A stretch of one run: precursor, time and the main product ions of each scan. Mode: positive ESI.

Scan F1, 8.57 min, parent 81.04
53.9977 | 237; 54.0343 | 999

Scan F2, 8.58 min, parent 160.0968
56.0497 | 45; 82.0652 | 93; 86.0596 | 44; 100.0755 | 999; 114.0911 | 42
142.0865 | 99; 160.0968 | 110

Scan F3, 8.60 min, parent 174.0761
55.0183 | 84; 60.0447 | 59; 68.0497 | 138; 69.0334 | 45; 72.0446 | 79
86.0603 | 825; 87.0441 | 46; 90.0547 | 165; 96.0442 | 76; 97.0285 | 47
114.0551 | 999; 128.0711 | 290; 132.0651 | 185; 132.0766 | 216; 156.0664 | 302
156.1016 | 77

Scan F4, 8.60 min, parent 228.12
114.0656 | 999; 115.0624 | 145; 115.0694 | 814

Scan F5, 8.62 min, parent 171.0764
68.0497 | 47; 81.0447 | 73; 95.0602 | 408; 96.0685 | 912; 97.0758 | 187
111.0550 | 54; 125.0706 | 545; 125.1077 | 67; 153.0649 | 40; 171.0753 | 999

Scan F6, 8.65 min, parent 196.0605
65.0388 | 280; 100.0754 | 161; 111.0441 | 71; 121.0280 | 999; 169.1328 | 103

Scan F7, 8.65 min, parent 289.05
62.9294 | 429; 112.0509 | 44; 114.0656 | 123; 122.9615 | 173; 123.9818 | 103
175.9900 | 42; 193.9981 | 999; 217.0136 | 141; 289.0477 | 514

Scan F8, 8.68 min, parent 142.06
69.0531 | 51; 95.0600 | 235; 96.0637 | 999

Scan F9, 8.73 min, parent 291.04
64.9275 | 419; 86.0596 | 49; 112.0510 | 46; 124.9593 | 162; 125.9804 | 76
195.9972 | 999; 219.0132 | 130; 291.0438 | 580

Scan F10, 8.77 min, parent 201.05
69.0449 | 150; 98.9839 | 999; 127.0152 | 257

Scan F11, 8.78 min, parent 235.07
55.0183 | 216; 58.9951 | 104; 62.9293 | 199; 72.0444 | 46; 74.0063 | 48
76.0219 | 474; 84.0451 | 73; 85.0107 | 48; 104.0167 | 999; 106.0319 | 46
108.9252 | 41; 113.0054 | 107; 129.0488 | 93; 130.0318 | 492; 147.0582 | 215
148.0425 | 56; 176.0366 | 59; 187.8822 | 374; 189.0685 | 176; 190.0537 | 103
193.0640 | 346; 210.8998 | 45; 211.9027 | 62

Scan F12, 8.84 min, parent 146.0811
84.0811 | 999; 86.0598 | 780; 128.0700 | 55; 146.0805 | 585

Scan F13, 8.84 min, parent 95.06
53.9978 | 869; 54.0343 | 738; 68.0497 | 375; 95.0601 | 999

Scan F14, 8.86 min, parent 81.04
53.9978 | 330; 54.0343 | 999

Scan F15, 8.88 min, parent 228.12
114.0657 | 999; 115.0624 | 147; 115.0694 | 788

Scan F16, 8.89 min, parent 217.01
62.9294 | 434; 72.0810 | 65; 122.9617 | 138; 123.9819 | 73; 193.9982 | 999
217.0138 | 161

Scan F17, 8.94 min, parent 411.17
128.0454 | 43; 153.0415 | 108; 166.0728 | 999; 167.0556 | 214

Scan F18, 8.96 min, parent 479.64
67.0174 | 47; 68.9970 | 58; 89.0388 | 255; 90.0418 | 46; 100.9625 | 51
135.0439 | 80; 153.0181 | 763; 154.0214 | 86; 171.0307 | 76; 177.0556 | 322
179.0339 | 56; 255.7154 | 64; 303.0840 | 999; 304.0875 | 175; 411.4747 | 58

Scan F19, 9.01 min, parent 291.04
64.9275 | 423; 112.0499 | 55; 124.9593 | 151; 125.9802 | 89; 154.0468 | 60
177.9865 | 40; 195.9971 | 999; 219.0132 | 142; 291.0437 | 516

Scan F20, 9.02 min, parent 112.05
57.0452 | 999; 95.0240 | 64; 95.0600 | 656; 112.0509 | 451

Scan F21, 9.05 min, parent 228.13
114.0657 | 999; 115.0623 | 156; 115.0694 | 797

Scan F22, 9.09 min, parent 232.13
56.0499 | 329; 67.0544 | 40; 82.0653 | 143; 84.0809 | 999; 98.0601 | 118
100.0753 | 187; 110.0597 | 51; 127.0869 | 508; 128.0712 | 472; 173.0919 | 497
197.0923 | 101; 215.1038 | 300

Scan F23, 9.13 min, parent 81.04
53.9978 | 319; 54.0343 | 999

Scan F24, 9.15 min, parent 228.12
86.0710 | 42; 114.0657 | 999; 115.0624 | 139; 115.0694 | 757

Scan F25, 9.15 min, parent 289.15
62.9295 | 389; 112.0511 | 52; 114.0658 | 759; 122.9618 | 176; 123.9820 | 97
175.9868 | 43; 193.9983 | 999; 217.0139 | 125

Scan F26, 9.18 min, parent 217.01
62.9290 | 464; 122.9617 | 125; 123.9820 | 73; 144.1014 | 85; 193.9984 | 999
217.0139 | 171

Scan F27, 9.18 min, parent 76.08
58.0655 | 999; 59.0730 | 547

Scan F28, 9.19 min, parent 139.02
56.9652 | 999

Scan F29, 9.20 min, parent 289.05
62.9294 | 345; 85.0287 | 42; 112.0509 | 44; 114.0657 | 999; 122.9616 | 134
123.9819 | 56; 193.9983 | 747; 217.0139 | 106; 289.0480 | 423

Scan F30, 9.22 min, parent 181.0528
53.0389 | 90; 65.0387 | 41; 69.0336 | 999; 81.0336 | 105; 82.0413 | 42
85.0107 | 81; 87.0265 | 136; 99.0440 | 186; 103.0208 | 88; 115.0215 | 87
133.0320 | 110; 145.0314 | 182; 163.0418 | 238; 181.0526 | 125

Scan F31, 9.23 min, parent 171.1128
57.0576 | 85; 72.0447 | 62; 81.0446 | 68; 84.0445 | 112; 84.0811 | 98
94.0649 | 52; 95.0601 | 101; 96.0684 | 135; 108.0805 | 110; 125.0708 | 76
125.1077 | 999; 130.0506 | 57; 135.0916 | 52; 153.1028 | 150; 171.1135 | 917

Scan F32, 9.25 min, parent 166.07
79.0540 | 41; 91.0544 | 46; 93.0700 | 40; 103.0546 | 332; 120.0802 | 999
166.0731 | 106

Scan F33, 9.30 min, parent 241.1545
58.0652 | 316; 70.0651 | 58; 84.0811 | 132; 98.0961 | 19; 128.1072 | 24
144.1013 | 15; 196.0963 | 46; 241.1533 | 999

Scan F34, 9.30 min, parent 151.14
58.0656 | 350; 59.0731 | 254; 76.0759 | 999

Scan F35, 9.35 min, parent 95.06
53.9977 | 999; 54.0342 | 548; 68.0496 | 125; 95.0600 | 492

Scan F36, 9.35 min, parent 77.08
59.0688 | 999; 60.0766 | 696; 77.0788 | 321

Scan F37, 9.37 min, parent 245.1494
58.0652 | 161; 59.0731 | 26; 60.0811 | 74; 70.0651 | 509; 83.0602 | 167
100.0756 | 81; 114.0555 | 72; 140.0709 | 28; 245.1485 | 999

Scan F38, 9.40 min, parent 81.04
53.9979 | 343; 54.0343 | 999

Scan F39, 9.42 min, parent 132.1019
58.0652 | 598; 59.0732 | 321; 86.0962 | 78; 132.1026 | 999

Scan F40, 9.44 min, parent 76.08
58.0655 | 999; 59.0730 | 608

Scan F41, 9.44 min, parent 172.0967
68.0496 | 737; 84.0444 | 314; 114.0553 | 999; 130.0502 | 194; 172.0964 | 75

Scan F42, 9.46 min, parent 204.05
60.0810 | 112; 85.0285 | 999; 145.0493 | 103

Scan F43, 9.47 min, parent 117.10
58.0654 | 921; 59.0734 | 492; 76.0758 | 999

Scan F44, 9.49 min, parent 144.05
58.0656 | 999; 84.0810 | 895; 98.0960 | 112; 102.0547 | 85

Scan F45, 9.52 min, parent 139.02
56.9651 | 999; 81.0447 | 114

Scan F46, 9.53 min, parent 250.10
114.0668 | 999; 144.1018 | 103; 145.1060 | 225

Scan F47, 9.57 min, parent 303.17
70.0655 | 999; 84.0443 | 215; 97.0765 | 72; 115.0869 | 816; 130.0500 | 216
172.0597 | 101; 189.0879 | 70

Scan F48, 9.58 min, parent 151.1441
58.0655 | 331; 59.0731 | 274; 76.0759 | 999

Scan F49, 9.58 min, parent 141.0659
68.0496 | 55; 81.0446 | 999; 95.0599 | 417; 123.0558 | 831; 141.0652 | 154

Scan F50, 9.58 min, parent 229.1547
58.0653 | 97; 60.0812 | 46; 68.0496 | 27; 70.0650 | 653; 96.0809 | 65
114.0553 | 41; 142.0865 | 257; 229.1532 | 999

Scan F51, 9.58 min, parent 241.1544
58.0652 | 290; 70.0651 | 68; 84.0811 | 128; 98.0960 | 18; 128.1072 | 37
144.1028 | 15; 196.0962 | 59; 241.1531 | 999

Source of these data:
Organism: Homo sapiens
Acquired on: Q Exactive
Study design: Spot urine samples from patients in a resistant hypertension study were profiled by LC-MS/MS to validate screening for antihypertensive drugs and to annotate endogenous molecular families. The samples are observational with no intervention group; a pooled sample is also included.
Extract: chloroform/methanol/water (1:3:1)
Smoking: Smoker
Material: urine
Method: pHILIC, Q Exactive, positive mode MS/MS
Clinical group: resistant hypertension patients
Title: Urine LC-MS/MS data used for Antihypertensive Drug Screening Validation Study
